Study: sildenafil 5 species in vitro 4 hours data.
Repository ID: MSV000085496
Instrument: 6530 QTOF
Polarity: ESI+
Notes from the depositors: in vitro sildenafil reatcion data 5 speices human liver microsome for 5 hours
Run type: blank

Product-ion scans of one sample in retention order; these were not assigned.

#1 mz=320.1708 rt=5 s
ions <- data.frame(mass_to_charge = c(214.8529, 205.0585, 174.9302, 168.8999, 151.9740, 122.9417, 120.9613, 120.8849, 114.9855, 102.0899),
  height = c(29, 24, 30, 17, 42, 32, 15, 39, 38, 100))

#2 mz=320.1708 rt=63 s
ions <- data.frame(mass_to_charge = c(214.8594, 202.8998, 198.9248, 162.9061, 157.9422, 147.0728, 146.9257, 140.9530, 122.9542, 100.0465),
  height = c(37, 50, 27, 52, 36, 17, 100, 18, 63, 18))

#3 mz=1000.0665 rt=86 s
ions <- data.frame(mass_to_charge = c(921.3747, 878.9047, 878.5653, 878.4354, 810.5703, 728.5911, 562.3718, 506.0159, 334.1073, 309.3198),
  height = c(9, 9, 10, 100, 33, 21, 10, 12, 72, 11))

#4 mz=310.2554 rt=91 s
ions <- data.frame(mass_to_charge = c(202.9204, 151.9174, 143.0845, 139.0835, 130.1392, 125.0974, 123.0594, 110.0699, 100.9489, 100.1119),
  height = c(29, 34, 50, 100, 64, 17, 63, 51, 26, 25))

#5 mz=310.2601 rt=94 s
ions <- data.frame(mass_to_charge = c(165.0947, 162.0040, 154.1083, 141.1063, 139.0851, 124.0733, 122.0631, 112.1126, 110.0957, 108.0523),
  height = c(33, 32, 29, 43, 28, 29, 100, 84, 45, 39))

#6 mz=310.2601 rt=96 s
ions <- data.frame(mass_to_charge = c(139.0851, 135.0418, 125.0715, 124.0793, 122.0595, 112.9707, 112.1127, 112.0736, 110.0904, 110.0612),
  height = c(100, 30, 24, 54, 45, 22, 92, 14, 20, 25))

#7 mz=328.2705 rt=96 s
ions <- data.frame(mass_to_charge = c(141.0995, 140.9124, 139.0903, 136.1165, 130.0445, 122.9603, 122.0620, 116.9913, 112.1140, 109.0590),
  height = c(29, 20, 49, 15, 28, 19, 15, 29, 100, 45))

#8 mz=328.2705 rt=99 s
ions <- data.frame(mass_to_charge = c(212.1418, 147.9057, 139.0880, 132.8981, 129.0981, 129.0716, 122.0550, 112.1128, 110.0907, 110.0710),
  height = c(30, 41, 52, 41, 37, 23, 37, 100, 22, 29))

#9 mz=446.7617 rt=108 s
ions <- data.frame(mass_to_charge = c(214.8482, 212.8515, 174.8959, 156.8833),
  height = c(28, 100, 20, 7))

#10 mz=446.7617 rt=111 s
ions <- data.frame(mass_to_charge = c(234.8340, 214.8502, 212.8524, 174.8950),
  height = c(11, 21, 100, 33))

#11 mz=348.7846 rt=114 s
ions <- data.frame(mass_to_charge = c(328.8880, 314.3205, 253.2693, 215.8057, 212.8484, 193.2413, 185.1235, 168.0605, 159.9648, 136.0578),
  height = c(4, 5, 5, 4, 100, 4, 4, 5, 5, 4))

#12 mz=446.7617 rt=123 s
ions <- data.frame(mass_to_charge = c(216.8486, 214.8481, 212.8515, 174.8965),
  height = c(7, 27, 100, 12))

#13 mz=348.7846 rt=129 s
ions <- data.frame(mass_to_charge = c(296.1919, 252.9659, 215.0250, 214.8372, 212.8540, 187.2095, 187.1318, 156.8796, 137.8230, 120.0742),
  height = c(14, 9, 14, 18, 100, 17, 9, 11, 9, 47))

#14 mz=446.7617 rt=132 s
ions <- data.frame(mass_to_charge = c(214.8502, 212.8517, 174.8980),
  height = c(30, 100, 11))

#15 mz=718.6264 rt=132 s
ions <- data.frame(mass_to_charge = c(450.6980, 448.7001, 368.7288, 348.7894, 332.7710, 330.7748, 214.8491, 212.8508, 174.8955),
  height = c(3, 5, 5, 4, 14, 49, 22, 100, 6))

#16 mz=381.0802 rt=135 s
ions <- data.frame(mass_to_charge = c(214.8404, 187.0523, 162.0825, 155.1222, 140.0561, 123.0534, 120.0805, 115.0907, 112.0731, 110.0781),
  height = c(18, 15, 20, 16, 20, 42, 100, 15, 49, 25))

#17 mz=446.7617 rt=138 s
ions <- data.frame(mass_to_charge = c(214.8467, 212.8515, 174.8947),
  height = c(15, 100, 15))

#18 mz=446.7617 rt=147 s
ions <- data.frame(mass_to_charge = c(297.8174, 271.8929, 249.8605, 234.9187, 221.7994, 214.8455, 213.8418, 212.8513, 176.8947, 174.8897),
  height = c(5, 7, 4, 6, 5, 23, 7, 100, 6, 15))

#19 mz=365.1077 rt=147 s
ions <- data.frame(mass_to_charge = c(259.3221, 251.1632, 225.8636, 214.8488, 203.0540, 152.8985, 151.9020, 137.0892, 137.0634, 108.0514),
  height = c(48, 47, 88, 73, 87, 56, 36, 60, 90, 100))

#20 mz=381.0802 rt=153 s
ions <- data.frame(mass_to_charge = c(220.8969, 203.2247, 202.9069, 134.0457, 129.1382, 124.0605, 112.1094, 110.0999, 110.0731, 109.0626),
  height = c(28, 59, 32, 51, 100, 31, 44, 34, 42, 48))

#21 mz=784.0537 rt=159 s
ions <- data.frame(mass_to_charge = c(447.9805, 368.0195, 350.0061, 339.9949, 330.9366, 330.0640, 312.9285, 222.0792, 212.8492, 204.0654),
  height = c(31, 30, 100, 42, 60, 30, 17, 25, 18, 38))

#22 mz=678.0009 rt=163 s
ions <- data.frame(mass_to_charge = c(448.6891, 410.9051, 368.0121, 330.9342, 330.0615, 312.9291, 295.0926, 212.8498, 174.9002, 136.0547),
  height = c(38, 57, 90, 96, 100, 92, 34, 60, 90, 36))

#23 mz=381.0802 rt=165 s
ions <- data.frame(mass_to_charge = c(290.8535, 220.9199, 204.9040, 202.9044, 144.9608, 140.0750, 128.0897, 114.9849, 112.1107, 110.0677),
  height = c(19, 58, 19, 24, 47, 26, 27, 20, 100, 31))

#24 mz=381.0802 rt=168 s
ions <- data.frame(mass_to_charge = c(344.8232, 232.8675, 220.9160, 214.8462, 202.9088, 136.0612, 129.1017, 119.0338, 112.1105, 108.0387),
  height = c(18, 27, 28, 25, 100, 16, 17, 34, 22, 21))

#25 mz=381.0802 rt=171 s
ions <- data.frame(mass_to_charge = c(282.8820, 264.8744, 235.0760, 220.9195, 202.9090, 143.0759, 136.0612, 112.1116, 112.0424, 110.0705),
  height = c(17, 40, 22, 19, 41, 15, 100, 53, 25, 19))

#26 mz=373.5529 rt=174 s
ions <- data.frame(mass_to_charge = c(222.0723, 150.0239, 143.0386, 138.0542, 137.0658, 136.0621, 130.0632, 123.0574, 119.0341, 108.0446),
  height = c(5, 6, 5, 5, 8, 100, 6, 6, 26, 25))

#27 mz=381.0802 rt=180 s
ions <- data.frame(mass_to_charge = c(244.9147, 242.8495, 220.9202, 202.9082, 200.0729, 188.0596, 186.9144, 174.8711, 136.0587, 124.0308),
  height = c(20, 25, 100, 78, 14, 13, 15, 31, 32, 38))

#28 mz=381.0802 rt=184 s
ions <- data.frame(mass_to_charge = c(300.9019, 238.9415, 232.8634, 220.9259, 216.9194, 214.8521, 202.9128, 193.0559, 136.0606, 119.0339),
  height = c(20, 22, 20, 60, 30, 51, 35, 23, 100, 29))

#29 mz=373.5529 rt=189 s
ions <- data.frame(mass_to_charge = c(320.0410, 276.9268, 241.0896, 204.0585, 202.9071, 186.0628, 176.9961, 136.0612, 119.0366, 108.0436),
  height = c(5, 4, 3, 4, 4, 3, 3, 100, 11, 18))

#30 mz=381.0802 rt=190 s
ions <- data.frame(mass_to_charge = c(260.8361, 231.8516, 229.8667, 220.9225, 214.0609, 202.9084, 199.0148, 186.9127, 181.0898, 136.0628),
  height = c(20, 24, 35, 64, 22, 42, 16, 21, 27, 100))

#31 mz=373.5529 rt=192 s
ions <- data.frame(mass_to_charge = c(231.8557, 204.0639, 150.0534, 137.0587, 136.0617, 123.0569, 120.0425, 119.0369, 108.0455, 103.0568),
  height = c(4, 5, 4, 7, 100, 6, 5, 11, 26, 4))

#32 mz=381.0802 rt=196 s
ions <- data.frame(mass_to_charge = c(290.8988, 282.8671, 242.8825, 220.9178, 214.8552, 202.9036, 150.0450, 123.0559, 109.0259, 108.0457),
  height = c(40, 24, 26, 42, 24, 94, 49, 42, 22, 100))

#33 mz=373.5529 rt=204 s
ions <- data.frame(mass_to_charge = c(293.8104, 280.8868, 202.9082, 137.0614, 136.0618, 125.0707, 121.0498, 119.0368, 109.0479, 108.0449),
  height = c(6, 3, 3, 5, 100, 6, 4, 10, 9, 65))

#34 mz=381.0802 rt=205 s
ions <- data.frame(mass_to_charge = c(326.8499, 274.8345, 220.9174, 214.8631, 214.0773, 202.9137, 175.0762, 136.0557, 132.8830, 108.0421),
  height = c(22, 20, 34, 36, 21, 100, 31, 31, 18, 19))

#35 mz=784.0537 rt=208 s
ions <- data.frame(mass_to_charge = c(528.9479, 350.0044, 340.0064, 330.9355, 312.0511, 204.0720, 178.0800, 160.0756, 150.0529, 136.0555),
  height = c(32, 79, 30, 36, 45, 41, 36, 38, 100, 35))

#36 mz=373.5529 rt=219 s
ions <- data.frame(mass_to_charge = c(222.0841, 204.0641, 186.0722, 150.0576, 137.0662, 136.0608, 109.0508, 108.0449),
  height = c(4, 6, 3, 8, 11, 100, 6, 42))

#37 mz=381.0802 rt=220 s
ions <- data.frame(mass_to_charge = c(302.1297, 296.9390, 285.9964, 276.8538, 232.8621, 222.9088, 220.9200, 202.9027, 139.0502, 136.0626),
  height = c(24, 47, 23, 45, 47, 45, 100, 95, 30, 69))

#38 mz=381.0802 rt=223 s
ions <- data.frame(mass_to_charge = c(242.9306, 232.9626, 220.9188, 202.9097, 160.0745, 154.9049, 137.0646, 136.0615, 108.0470, 104.0509),
  height = c(18, 18, 95, 61, 18, 23, 17, 100, 22, 17))

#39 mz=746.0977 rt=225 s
ions <- data.frame(mass_to_charge = c(410.0255, 400.0240, 320.0524, 312.0539, 303.0409, 302.0417, 276.0642, 204.0608, 150.0553, 136.0612),
  height = c(10, 11, 33, 15, 26, 100, 9, 10, 49, 40))

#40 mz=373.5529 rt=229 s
ions <- data.frame(mass_to_charge = c(254.8391, 216.0347, 204.0609, 178.0671, 176.9995, 137.0624, 136.0605, 119.0354, 109.0499, 108.0450),
  height = c(4, 4, 6, 4, 4, 13, 100, 4, 5, 48))

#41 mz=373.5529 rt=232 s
ions <- data.frame(mass_to_charge = c(302.0414, 262.8825, 206.8183, 136.9325, 136.0613, 133.0487, 125.0650, 119.0324, 109.0470, 108.0437),
  height = c(3, 3, 4, 5, 100, 5, 4, 13, 8, 25))

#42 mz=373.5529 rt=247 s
ions <- data.frame(mass_to_charge = c(204.0700, 140.0329, 137.0627, 136.0623, 123.0548, 119.0350, 109.0502, 108.0441),
  height = c(3, 4, 4, 100, 4, 14, 9, 34))

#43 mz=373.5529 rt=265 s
ions <- data.frame(mass_to_charge = c(240.0831, 220.9231, 198.0150, 159.0709, 137.0648, 136.0618, 119.0331, 109.0525, 108.0450, 103.0533),
  height = c(4, 4, 4, 4, 10, 100, 18, 7, 24, 4))

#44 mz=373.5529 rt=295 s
ions <- data.frame(mass_to_charge = c(302.0558, 223.0758, 204.0636, 137.0631, 136.9318, 136.0617, 119.0336, 109.0512, 108.0443),
  height = c(5, 3, 9, 7, 4, 100, 16, 4, 37))

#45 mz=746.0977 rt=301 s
ions <- data.frame(mass_to_charge = c(321.0534, 320.0494, 312.0510, 303.0394, 302.0423, 276.0646, 204.0673, 150.0518, 136.0617, 108.0445),
  height = c(11, 26, 10, 11, 100, 21, 13, 49, 46, 27))

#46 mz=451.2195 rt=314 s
ions <- data.frame(mass_to_charge = c(350.8158, 330.8411, 288.8017, 262.1134, 250.8880, 143.1133, 120.0826, 112.0736, 103.0518, 100.0460),
  height = c(53, 28, 44, 46, 33, 37, 100, 50, 35, 46))

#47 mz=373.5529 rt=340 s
ions <- data.frame(mass_to_charge = c(303.0386, 240.0873, 162.0484, 137.0598, 136.0616, 123.0538, 122.0583, 119.0361, 109.0495, 108.0452),
  height = c(7, 9, 4, 17, 100, 5, 11, 9, 7, 33))

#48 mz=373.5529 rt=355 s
ions <- data.frame(mass_to_charge = c(285.0367, 205.0686, 204.0658, 148.0735, 136.0613, 124.0375, 123.0545, 118.9134, 109.0481, 108.0437),
  height = c(5, 5, 11, 6, 100, 5, 5, 5, 8, 33))

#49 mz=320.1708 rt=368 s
ions <- data.frame(mass_to_charge = c(220.9240, 202.9086, 198.9548, 198.9242, 198.8901, 186.9081, 182.9085, 156.0299, 142.9455, 120.9568),
  height = c(18, 100, 7, 8, 9, 20, 16, 7, 7, 4))

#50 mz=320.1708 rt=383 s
ions <- data.frame(mass_to_charge = c(220.9164, 202.9091, 201.9195, 200.0515, 184.8988, 182.9060, 152.9021, 142.8863, 126.0249, 116.9130),
  height = c(37, 100, 44, 27, 20, 43, 16, 31, 30, 20))

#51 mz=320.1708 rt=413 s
ions <- data.frame(mass_to_charge = c(256.8188, 244.8829, 202.9101, 200.9434, 200.9176, 186.8766, 179.8661, 169.0917, 169.0592, 106.0771),
  height = c(19, 13, 100, 11, 15, 15, 18, 12, 18, 52))

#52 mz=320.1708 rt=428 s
ions <- data.frame(mass_to_charge = c(220.9064, 202.9088, 200.9270, 184.9034, 169.0437, 156.8911, 142.9074, 140.9512, 136.9301, 122.9505),
  height = c(31, 100, 32, 46, 43, 31, 55, 47, 56, 52))

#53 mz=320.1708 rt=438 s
ions <- data.frame(mass_to_charge = c(220.9174, 202.9065, 199.0863, 184.8966, 141.9462, 140.9452, 126.0500, 121.9640, 120.9552, 100.0429),
  height = c(82, 100, 35, 43, 21, 59, 53, 33, 54, 21))

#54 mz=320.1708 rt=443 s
ions <- data.frame(mass_to_charge = c(256.8187, 220.9124, 216.8943, 202.9091, 200.9204, 198.9231, 186.9151, 159.0662, 134.8949, 128.8715),
  height = c(22, 26, 23, 100, 21, 18, 22, 19, 19, 32))

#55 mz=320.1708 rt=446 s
ions <- data.frame(mass_to_charge = c(205.0153, 202.9116, 186.9010, 175.0995, 151.8882, 150.0504, 142.9492, 140.9557, 125.0582, 120.9329),
  height = c(29, 100, 25, 23, 38, 27, 27, 41, 39, 22))

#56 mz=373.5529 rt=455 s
ions <- data.frame(mass_to_charge = c(280.8857, 216.8911, 158.0601, 137.0674, 136.0603, 130.0667, 119.0332, 115.9592, 109.0476, 108.0437),
  height = c(5, 13, 10, 13, 100, 14, 19, 4, 22, 23))

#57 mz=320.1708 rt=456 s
ions <- data.frame(mass_to_charge = c(220.9209, 215.8905, 213.8590, 202.9153, 198.9247, 168.9020, 166.9587, 152.9017, 136.9344, 124.1326),
  height = c(34, 26, 23, 100, 75, 17, 19, 53, 23, 26))

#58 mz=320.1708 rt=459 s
ions <- data.frame(mass_to_charge = c(246.0099, 220.9164, 212.8644, 202.9104, 180.9130, 159.8944, 142.9025, 134.8891, 120.9485, 109.9875),
  height = c(14, 18, 17, 57, 20, 100, 13, 33, 24, 12))

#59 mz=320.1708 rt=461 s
ions <- data.frame(mass_to_charge = c(232.8712, 220.9194, 202.9104, 198.9322, 197.8521, 184.8950, 160.9008, 152.9345, 152.9068, 123.0475),
  height = c(11, 11, 100, 9, 18, 18, 8, 10, 19, 17))

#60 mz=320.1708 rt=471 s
ions <- data.frame(mass_to_charge = c(210.9277, 202.9120, 186.9114, 175.9278, 160.0720, 159.8989, 147.9005, 136.0641, 123.9437, 100.0443),
  height = c(29, 100, 23, 26, 17, 38, 18, 22, 24, 24))

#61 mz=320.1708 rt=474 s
ions <- data.frame(mass_to_charge = c(260.8943, 220.9191, 202.9078, 184.8950, 168.8641, 164.9196, 159.8905, 121.0845, 118.9138, 112.0388),
  height = c(12, 20, 100, 21, 11, 13, 38, 12, 11, 9))

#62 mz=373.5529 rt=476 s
ions <- data.frame(mass_to_charge = c(280.8833, 241.1144, 204.0621, 192.8628, 146.9141, 136.0610, 125.0685, 122.0585, 119.0376, 108.0434),
  height = c(11, 7, 8, 6, 30, 100, 7, 7, 17, 27))

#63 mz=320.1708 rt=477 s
ions <- data.frame(mass_to_charge = c(230.8658, 203.9316, 202.9122, 191.0018, 184.8958, 172.9306, 154.9901, 142.9927, 125.0583, 113.9525),
  height = c(41, 16, 100, 20, 86, 16, 38, 27, 16, 29))

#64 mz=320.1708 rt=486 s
ions <- data.frame(mass_to_charge = c(220.9264, 202.9087, 200.9192, 171.8593, 140.9503, 124.9361, 123.0880, 114.0566, 112.8963, 110.9561),
  height = c(30, 100, 56, 24, 87, 26, 30, 44, 26, 47))

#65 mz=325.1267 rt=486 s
ions <- data.frame(mass_to_charge = c(220.9192, 220.8819, 215.0716, 209.8479, 204.9200, 202.9112, 188.0432, 186.9438, 186.9076, 181.9329),
  height = c(83, 18, 13, 16, 22, 100, 27, 13, 27, 19))

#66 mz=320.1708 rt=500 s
ions <- data.frame(mass_to_charge = c(220.9282, 212.0388, 202.9107, 188.8582, 172.9452, 167.9348, 150.0508, 148.8793, 105.9539, 102.0551),
  height = c(14, 20, 100, 41, 21, 31, 35, 38, 86, 25))

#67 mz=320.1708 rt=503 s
ions <- data.frame(mass_to_charge = c(238.8702, 214.8618, 213.8418, 202.9052, 197.8522, 141.8896, 136.9331, 132.9826, 125.0599, 100.0476),
  height = c(12, 53, 14, 83, 34, 39, 23, 20, 82, 100))

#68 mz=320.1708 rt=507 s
ions <- data.frame(mass_to_charge = c(265.1078, 230.8772, 202.9121, 198.9801, 168.8954, 159.8964, 125.0599, 120.9504, 110.9984, 100.0472),
  height = c(72, 43, 94, 51, 89, 87, 35, 84, 100, 61))

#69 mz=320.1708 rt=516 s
ions <- data.frame(mass_to_charge = c(245.9203, 220.9162, 204.8949, 202.9087, 198.9336, 189.0862, 184.9030, 158.9179, 144.0739, 100.0482),
  height = c(38, 68, 55, 100, 39, 32, 88, 49, 34, 50))

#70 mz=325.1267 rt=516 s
ions <- data.frame(mass_to_charge = c(262.8788, 220.9132, 218.9274, 215.8552, 204.9030, 202.9077, 186.0881, 184.8907, 178.8825, 168.9231),
  height = c(83, 47, 37, 30, 31, 82, 30, 100, 27, 38))

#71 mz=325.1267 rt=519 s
ions <- data.frame(mass_to_charge = c(244.8688, 209.8515, 203.9718, 202.9143, 194.8683, 162.0542, 152.8987, 126.9505, 117.0705, 109.0594),
  height = c(68, 16, 16, 100, 18, 25, 75, 20, 24, 36))

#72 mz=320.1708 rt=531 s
ions <- data.frame(mass_to_charge = c(292.0935, 258.8211, 242.8875, 202.9028, 172.9710, 171.0714, 160.9578, 140.9530, 123.0209, 100.0483),
  height = c(22, 30, 34, 57, 20, 59, 100, 14, 18, 65))

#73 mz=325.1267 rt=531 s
ions <- data.frame(mass_to_charge = c(262.8817, 232.8591, 215.8566, 202.9083, 193.0799, 184.9003, 141.9063, 140.9455, 120.9705, 119.0540),
  height = c(60, 38, 21, 100, 19, 24, 19, 27, 39, 31))

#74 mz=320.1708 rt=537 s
ions <- data.frame(mass_to_charge = c(220.9361, 202.9118, 200.9210, 152.8862, 128.9427, 116.9230, 110.0556, 106.0600, 103.0629, 100.0242),
  height = c(25, 100, 44, 44, 18, 25, 54, 45, 51, 20))

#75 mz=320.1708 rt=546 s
ions <- data.frame(mass_to_charge = c(249.8757, 229.8647, 220.9290, 202.9025, 176.8894, 157.0118, 134.9579, 124.9536, 101.0455, 100.0466),
  height = c(11, 21, 30, 30, 18, 16, 13, 28, 27, 100))

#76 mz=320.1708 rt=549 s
ions <- data.frame(mass_to_charge = c(232.8649, 220.9250, 202.9112, 200.9323, 198.9315, 183.9472, 183.9253, 138.0976, 118.9273, 100.0470),
  height = c(23, 38, 29, 18, 54, 16, 20, 17, 50, 100))

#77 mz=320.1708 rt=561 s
ions <- data.frame(mass_to_charge = c(243.0117, 231.8528, 220.9127, 204.9324, 202.9082, 173.9019, 147.0631, 112.9822, 105.0703, 100.0471),
  height = c(11, 21, 16, 6, 100, 17, 27, 8, 21, 12))

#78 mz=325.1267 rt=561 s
ions <- data.frame(mass_to_charge = c(254.0984, 249.8682, 244.8703, 204.9299, 204.0261, 202.9094, 160.9543, 123.1339, 123.0868, 101.0598),
  height = c(33, 24, 16, 26, 12, 100, 36, 13, 35, 31))

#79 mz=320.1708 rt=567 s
ions <- data.frame(mass_to_charge = c(204.9005, 202.9054, 186.9231, 184.9080, 178.9474, 140.9195, 132.8907, 118.9149, 109.0619, 100.0502),
  height = c(16, 87, 34, 32, 33, 38, 25, 44, 30, 100))

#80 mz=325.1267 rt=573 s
ions <- data.frame(mass_to_charge = c(222.8545, 220.9125, 202.9107, 194.8866, 191.9476, 176.8955, 166.8652, 138.9600, 123.1128, 121.0655),
  height = c(28, 46, 66, 35, 54, 56, 61, 55, 49, 100))

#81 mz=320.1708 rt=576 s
ions <- data.frame(mass_to_charge = c(220.9168, 214.8585, 202.9018, 184.8918, 159.8998, 158.8786, 152.9488, 152.9035, 125.0629, 100.0468),
  height = c(20, 32, 32, 32, 100, 55, 52, 26, 23, 66))

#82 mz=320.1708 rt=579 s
ions <- data.frame(mass_to_charge = c(233.2966, 220.9185, 202.9048, 197.8461, 184.8958, 156.8636, 142.9501, 112.9672, 108.9922, 100.0470),
  height = c(8, 24, 100, 7, 27, 12, 11, 54, 13, 49))

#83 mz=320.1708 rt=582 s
ions <- data.frame(mass_to_charge = c(256.8110, 202.9100, 194.8637, 183.8790, 165.9758, 152.0494, 145.0169, 142.9517, 125.0814, 125.0581),
  height = c(14, 100, 7, 6, 15, 10, 26, 6, 7, 19))

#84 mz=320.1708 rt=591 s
ions <- data.frame(mass_to_charge = c(240.8395, 202.9079, 200.9301, 171.0587, 143.0341, 122.9454, 120.9543, 111.0467, 110.0218, 100.0497),
  height = c(24, 88, 28, 37, 31, 38, 26, 52, 39, 100))

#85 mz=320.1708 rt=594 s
ions <- data.frame(mass_to_charge = c(215.8692, 212.8646, 210.8820, 202.9071, 184.8949, 161.0623, 156.9478, 112.0058, 109.0501, 100.0481),
  height = c(27, 18, 21, 20, 55, 26, 16, 15, 26, 100))

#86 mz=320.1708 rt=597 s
ions <- data.frame(mass_to_charge = c(232.8636, 220.1025, 202.9075, 201.9165, 184.8941, 142.9040, 141.9078, 140.9538, 105.0667, 100.0506),
  height = c(43, 79, 35, 34, 82, 28, 40, 26, 30, 100))

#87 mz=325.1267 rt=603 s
ions <- data.frame(mass_to_charge = c(318.2096, 264.3021, 228.8782, 220.9200, 203.1032, 202.9051, 194.8677, 184.8996, 153.9636, 153.0364),
  height = c(7, 13, 12, 39, 7, 100, 9, 44, 8, 14))

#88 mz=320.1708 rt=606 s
ions <- data.frame(mass_to_charge = c(274.8319, 202.9050, 171.0608, 168.9022, 153.9142, 149.0100, 133.1042, 115.0532, 103.9466, 100.0473),
  height = c(18, 30, 6, 9, 11, 5, 12, 16, 12, 100))

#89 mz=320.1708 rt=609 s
ions <- data.frame(mass_to_charge = c(286.7921, 257.8301, 202.9002, 198.8808, 184.9214, 170.8574, 158.9159, 136.9333, 101.0526, 100.0470),
  height = c(50, 27, 100, 51, 37, 40, 50, 19, 78, 63))

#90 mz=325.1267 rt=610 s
ions <- data.frame(mass_to_charge = c(244.8660, 220.9150, 204.9521, 202.9059, 194.8798, 188.9057, 184.8969, 178.8775, 138.9578, 124.9403),
  height = c(21, 40, 38, 100, 14, 14, 23, 9, 19, 12))

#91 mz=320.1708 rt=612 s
ions <- data.frame(mass_to_charge = c(264.8663, 243.8660, 215.8593, 202.9090, 190.8578, 184.8918, 152.9465, 134.8829, 125.0566, 100.0483),
  height = c(37, 41, 44, 40, 33, 30, 39, 36, 58, 100))

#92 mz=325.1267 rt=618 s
ions <- data.frame(mass_to_charge = c(221.0713, 204.9209, 203.1683, 202.9095, 194.8763, 182.0292, 176.8863, 165.1442, 118.9189, 116.9175),
  height = c(65, 100, 28, 82, 18, 37, 41, 22, 39, 40))

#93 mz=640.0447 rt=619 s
ions <- data.frame(mass_to_charge = c(497.7120, 419.2817, 418.2191, 302.1065, 209.0949, 137.0592, 136.0613, 119.0320),
  height = c(6, 4, 3, 9, 5, 25, 100, 11))

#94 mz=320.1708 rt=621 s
ions <- data.frame(mass_to_charge = c(246.9108, 232.8640, 213.9627, 202.9097, 180.8615, 168.9034, 146.9342, 139.0573, 136.9429, 101.0495),
  height = c(30, 24, 24, 100, 24, 28, 16, 22, 15, 59))

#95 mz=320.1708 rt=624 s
ions <- data.frame(mass_to_charge = c(256.8225, 202.9110, 180.9188, 175.1190, 172.9385, 163.0469, 162.9730, 125.0915, 100.9883, 100.0490),
  height = c(18, 38, 63, 15, 31, 20, 19, 35, 27, 100))

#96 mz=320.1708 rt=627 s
ions <- data.frame(mass_to_charge = c(230.8653, 226.8769, 202.9011, 184.8921, 152.9473, 140.9105, 134.0484, 126.0600, 125.0545, 120.8747),
  height = c(25, 46, 100, 19, 30, 25, 36, 22, 20, 45))

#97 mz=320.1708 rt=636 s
ions <- data.frame(mass_to_charge = c(287.7122, 256.8201, 244.9314, 220.9145, 202.9079, 160.0738, 154.0752, 152.9565, 137.1001, 100.0485),
  height = c(19, 24, 38, 41, 20, 21, 19, 27, 31, 100))

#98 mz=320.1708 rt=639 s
ions <- data.frame(mass_to_charge = c(224.9396, 220.9176, 202.9028, 200.9137, 198.8768, 182.9202, 181.1672, 158.9239, 125.0619, 100.0467),
  height = c(23, 24, 100, 40, 18, 55, 17, 32, 28, 88))

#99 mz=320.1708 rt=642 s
ions <- data.frame(mass_to_charge = c(230.8670, 220.9209, 217.0473, 214.8878, 202.9047, 159.8993, 152.8980, 125.0600, 123.0537, 100.0443),
  height = c(29, 40, 24, 27, 32, 16, 23, 20, 44, 100))

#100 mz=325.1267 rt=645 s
ions <- data.frame(mass_to_charge = c(310.0983, 234.1046, 214.8707, 202.9094, 200.9304, 186.9305, 175.1109, 160.0839, 157.0474, 130.0744),
  height = c(47, 10, 10, 100, 25, 17, 27, 38, 47, 27))

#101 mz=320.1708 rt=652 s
ions <- data.frame(mass_to_charge = c(256.8234, 231.8627, 215.0806, 202.9043, 200.9347, 160.9033, 147.1225, 138.9436, 122.0658, 115.9917),
  height = c(22, 31, 34, 100, 35, 54, 60, 98, 44, 24))

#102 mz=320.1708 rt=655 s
ions <- data.frame(mass_to_charge = c(214.8558, 202.9063, 198.9264, 186.0915, 180.9203, 171.0573, 129.0292, 125.0615, 109.0582, 100.0452),
  height = c(28, 52, 18, 22, 48, 34, 16, 18, 34, 100))

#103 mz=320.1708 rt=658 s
ions <- data.frame(mass_to_charge = c(226.9818, 220.9177, 202.9086, 171.0586, 153.9171, 143.0799, 140.9562, 109.0250, 106.9474, 100.0447),
  height = c(13, 43, 40, 38, 25, 23, 20, 15, 40, 100))

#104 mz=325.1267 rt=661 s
ions <- data.frame(mass_to_charge = c(264.8800, 227.8615, 223.9861, 210.8633, 202.9055, 194.8773, 182.9663, 182.9088, 160.8883, 130.9740),
  height = c(23, 32, 34, 8, 100, 29, 9, 20, 21, 27))

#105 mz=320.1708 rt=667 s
ions <- data.frame(mass_to_charge = c(214.8557, 202.9097, 184.8991, 182.9044, 173.0985, 160.9054, 150.9053, 126.0638, 122.9411, 100.0446),
  height = c(35, 36, 35, 21, 24, 36, 24, 18, 50, 100))

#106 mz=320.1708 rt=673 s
ions <- data.frame(mass_to_charge = c(202.9096, 200.9354, 186.9066, 184.8923, 174.8764, 171.0627, 125.0596, 119.0303, 118.0851, 100.0467),
  height = c(74, 11, 29, 26, 12, 25, 41, 19, 25, 100))

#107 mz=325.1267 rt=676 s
ions <- data.frame(mass_to_charge = c(232.8788, 220.9124, 202.9081, 200.9160, 194.8757, 189.9081, 140.9467, 132.9044, 112.9865, 104.9518),
  height = c(7, 4, 100, 8, 6, 7, 20, 16, 17, 24))

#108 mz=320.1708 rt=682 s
ions <- data.frame(mass_to_charge = c(214.8479, 202.9064, 199.9362, 189.0530, 188.9237, 186.0601, 131.9034, 113.9621, 105.0762, 100.0490),
  height = c(17, 42, 15, 12, 17, 30, 17, 69, 15, 100))

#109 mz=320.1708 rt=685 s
ions <- data.frame(mass_to_charge = c(256.8216, 244.8870, 213.9894, 202.9070, 191.1019, 189.0151, 162.9834, 150.9018, 143.0300, 126.0676),
  height = c(20, 16, 17, 100, 26, 16, 14, 12, 44, 16))

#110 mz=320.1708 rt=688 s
ions <- data.frame(mass_to_charge = c(282.3318, 250.7208, 202.9062, 195.8591, 193.8301, 144.9155, 134.9057, 133.9507, 105.0335, 101.0462),
  height = c(27, 100, 58, 17, 17, 17, 17, 19, 33, 45))

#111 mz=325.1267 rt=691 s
ions <- data.frame(mass_to_charge = c(262.8891, 232.8625, 220.9276, 202.9082, 194.8747, 176.9552, 176.8902, 136.0600, 127.8732, 121.0474),
  height = c(23, 52, 100, 47, 20, 42, 24, 97, 32, 33))

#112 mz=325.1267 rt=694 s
ions <- data.frame(mass_to_charge = c(296.7297, 246.8763, 231.0561, 220.9128, 202.9091, 194.8757, 188.9091, 160.9597, 153.0703, 132.9020),
  height = c(7, 5, 7, 100, 22, 15, 25, 10, 24, 22))

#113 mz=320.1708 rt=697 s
ions <- data.frame(mass_to_charge = c(202.9086, 173.1086, 156.8994, 143.0810, 142.9163, 125.0603, 107.0778, 101.0628, 100.9630, 100.0466),
  height = c(37, 8, 8, 7, 6, 21, 8, 8, 6, 100))

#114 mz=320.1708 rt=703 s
ions <- data.frame(mass_to_charge = c(215.8773, 214.1137, 202.9013, 200.9216, 158.9245, 151.9015, 140.9565, 121.0219, 101.0500, 100.0447),
  height = c(17, 21, 37, 14, 20, 50, 20, 21, 41, 100))

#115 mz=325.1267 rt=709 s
ions <- data.frame(mass_to_charge = c(227.0469, 220.9286, 215.8363, 214.8570, 202.9070, 194.9338, 187.9089, 136.8716, 131.0755, 123.0784),
  height = c(39, 33, 33, 32, 97, 34, 41, 30, 25, 100))

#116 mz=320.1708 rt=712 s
ions <- data.frame(mass_to_charge = c(259.0884, 202.9058, 184.9174, 184.8916, 164.9492, 143.0562, 139.0499, 125.0589, 109.0396, 100.0468),
  height = c(14, 34, 18, 21, 17, 24, 19, 100, 15, 38))

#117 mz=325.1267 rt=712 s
ions <- data.frame(mass_to_charge = c(232.8536, 220.9117, 220.8729, 216.8538, 202.9056, 156.8870, 151.8979, 150.9201, 140.0599, 133.9081),
  height = c(24, 37, 11, 57, 100, 72, 20, 15, 25, 35))

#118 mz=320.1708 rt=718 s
ions <- data.frame(mass_to_charge = c(197.9629, 184.9163, 182.8989, 158.8602, 157.0582, 125.0501, 125.0066, 113.8549, 108.0418, 100.0449),
  height = c(24, 52, 28, 26, 59, 24, 31, 52, 25, 100))
